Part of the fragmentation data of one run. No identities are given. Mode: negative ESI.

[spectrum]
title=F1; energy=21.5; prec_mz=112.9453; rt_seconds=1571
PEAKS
68.9943 / 100

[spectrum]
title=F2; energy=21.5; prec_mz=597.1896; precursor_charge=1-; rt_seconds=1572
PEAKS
61.8963 / 3
74.0331 / 4
100.9322 / 20
112.9842 / 18
115.9193 / 54
158.9744 / 100
338.3685 / 5
453.0699 / 4
515.7146 / 4

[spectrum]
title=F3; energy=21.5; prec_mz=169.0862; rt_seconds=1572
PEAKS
71.0486 / 10
97.0645 / 11
125.0593 / 12
125.0959 / 100
134.8639 / 12
164.1327 / 5
169.0862 / 47

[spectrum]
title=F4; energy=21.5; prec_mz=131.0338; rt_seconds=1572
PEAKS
85.0644 / 20
87.0437 / 54
89.0948 / 7
98.1048 / 10
99.9243 / 32
113.8746 / 8
113.9248 / 100
131.0338 / 28

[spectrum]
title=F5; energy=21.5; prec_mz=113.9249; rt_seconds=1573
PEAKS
59.0487 / 5
68.9942 / 100
69.9261 / 17
69.9976 / 95
97.9300 / 9
113.9249 / 87

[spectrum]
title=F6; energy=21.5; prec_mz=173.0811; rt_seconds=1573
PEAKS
59.0124 / 11
99.9244 / 12
100.9324 / 6
111.0801 / 63
115.9197 / 6
127.1117 / 5
129.8781 / 30
155.8864 / 5
156.8944 / 7
173.0810 / 100

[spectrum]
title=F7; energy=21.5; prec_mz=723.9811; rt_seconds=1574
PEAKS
152.9953 / 12
277.2173 / 33
278.2210 / 7
279.2330 / 100
280.2369 / 20
281.2486 / 30
413.2096 / 9
415.2260 / 18
417.2410 / 9
678.6786 / 32

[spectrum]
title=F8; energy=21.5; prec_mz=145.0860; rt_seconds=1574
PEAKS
83.0487 / 5
99.0799 / 4
99.9244 / 8
100.9322 / 49
101.0593 / 7
101.9325 / 4
115.9194 / 100
116.9194 / 10
116.9275 / 5
145.0860 / 4

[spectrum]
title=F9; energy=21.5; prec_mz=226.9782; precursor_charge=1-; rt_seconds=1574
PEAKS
68.9942 / 8
112.9842 / 100

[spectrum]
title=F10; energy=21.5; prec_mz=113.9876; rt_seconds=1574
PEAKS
57.0330 / 4
59.0486 / 3
68.9942 / 100
69.9976 / 82
97.9297 / 11
113.9876 / 16

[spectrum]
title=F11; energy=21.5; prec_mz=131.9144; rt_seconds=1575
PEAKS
99.9245 / 8
100.9323 / 5
115.9194 / 100

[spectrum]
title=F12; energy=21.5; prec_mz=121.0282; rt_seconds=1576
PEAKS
56.0450 / 2
70.0926 / 2
79.0443 / 2
94.0286 / 4
101.0042 / 2
121.0282 / 100

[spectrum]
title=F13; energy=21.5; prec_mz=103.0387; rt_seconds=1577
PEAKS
57.0331 / 100
59.0487 / 20
100.9247 / 16
103.0387 / 27

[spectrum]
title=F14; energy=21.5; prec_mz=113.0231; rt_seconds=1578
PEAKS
68.9943 / 100

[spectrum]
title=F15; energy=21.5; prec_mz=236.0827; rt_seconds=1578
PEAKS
91.9301 / 22
103.9190 / 40
145.9301 / 13
174.0088 / 26
176.0245 / 70
178.0401 / 100
190.9283 / 18
203.9409 / 16
204.9399 / 17
236.0831 / 30

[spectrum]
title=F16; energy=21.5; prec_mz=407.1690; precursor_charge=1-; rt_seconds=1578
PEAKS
58.0298 / 3
68.9942 / 5
70.8824 / 7
70.8866 / 13
112.9843 / 100
238.1598 / 3
246.1166 / 3
261.2274 / 3
381.2823 / 3

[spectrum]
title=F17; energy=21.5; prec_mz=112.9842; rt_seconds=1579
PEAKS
68.9943 / 100
112.9843 / 9

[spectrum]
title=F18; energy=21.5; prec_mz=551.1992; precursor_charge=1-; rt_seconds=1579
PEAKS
68.9942 / 13
112.9842 / 100

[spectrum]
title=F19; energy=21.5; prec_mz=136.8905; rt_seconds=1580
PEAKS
51.0061 / 2
53.0817 / 2
69.9185 / 22
93.0332 / 32
93.0442 / 5
108.8982 / 3
126.9904 / 2
136.8906 / 100

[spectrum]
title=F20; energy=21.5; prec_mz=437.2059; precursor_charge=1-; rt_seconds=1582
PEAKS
68.9942 / 8
71.0449 / 6
71.0490 / 8
71.0521 / 4
112.9843 / 100

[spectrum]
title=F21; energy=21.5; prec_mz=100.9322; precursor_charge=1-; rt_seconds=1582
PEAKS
99.9244 / 36
100.9040 / 1
100.9246 / 51
100.9322 / 100
100.9443 / 14
100.9657 / 1

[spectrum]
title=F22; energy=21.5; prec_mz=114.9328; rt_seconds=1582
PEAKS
51.0424 / 1
68.9943 / 34
71.0122 / 2
71.0386 / 6
71.0488 / 3
97.9299 / 13
99.9244 / 49
114.9327 / 100

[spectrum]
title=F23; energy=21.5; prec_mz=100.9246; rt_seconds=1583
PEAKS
99.9244 / 36
100.9014 / 1
100.9246 / 48
100.9322 / 100
100.9601 / 1
100.9664 / 2

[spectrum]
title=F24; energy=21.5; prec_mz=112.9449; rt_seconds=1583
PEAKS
68.9943 / 100

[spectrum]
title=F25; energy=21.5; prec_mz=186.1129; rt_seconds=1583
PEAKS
125.0960 / 48
127.8881 / 8
137.9737 / 3
139.8884 / 7
141.9039 / 8
142.8972 / 33
158.8922 / 53
186.1128 / 100

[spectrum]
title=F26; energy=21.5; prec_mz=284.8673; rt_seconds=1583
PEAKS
112.9840 / 7
158.8896 / 12
252.8769 / 100
261.1169 / 3

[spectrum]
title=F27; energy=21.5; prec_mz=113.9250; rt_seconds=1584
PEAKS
59.0487 / 3
68.9943 / 100
69.9976 / 88
97.9301 / 8
113.9249 / 72

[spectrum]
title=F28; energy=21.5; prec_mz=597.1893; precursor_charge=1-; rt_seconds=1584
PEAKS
50.9259 / 2
79.9112 / 2
100.9322 / 19
112.9841 / 14
115.9194 / 43
158.9745 / 100
393.8666 / 3
532.0463 / 2
542.6671 / 2

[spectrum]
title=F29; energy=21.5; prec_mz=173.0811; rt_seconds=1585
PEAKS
59.0122 / 10
99.9241 / 8
111.0803 / 52
115.9196 / 7
116.9272 / 10
129.0906 / 6
129.8779 / 43
155.8858 / 6
156.8936 / 5
173.0811 / 100

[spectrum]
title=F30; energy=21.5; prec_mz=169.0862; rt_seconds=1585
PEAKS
71.0433 / 15
71.0482 / 18
71.0515 / 9
86.9495 / 5
97.0646 / 9
123.0802 / 6
125.0593 / 12
125.0961 / 100
134.8644 / 12
169.0864 / 47

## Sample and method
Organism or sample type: Solanum lycopersicum
Instrument: Thermo Q Exactive Plus Orbitrap
Run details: material: roots; treatment: control (no waterlogging); strain: Moneymaker; method: C30 reversed phase, negative mode; extract: isopropanol/chloroform/methanol lipid extraction; chromatography: Reversed phase; Thermo Accucore C30 (150 x 2.1mm,2.6um)
Title: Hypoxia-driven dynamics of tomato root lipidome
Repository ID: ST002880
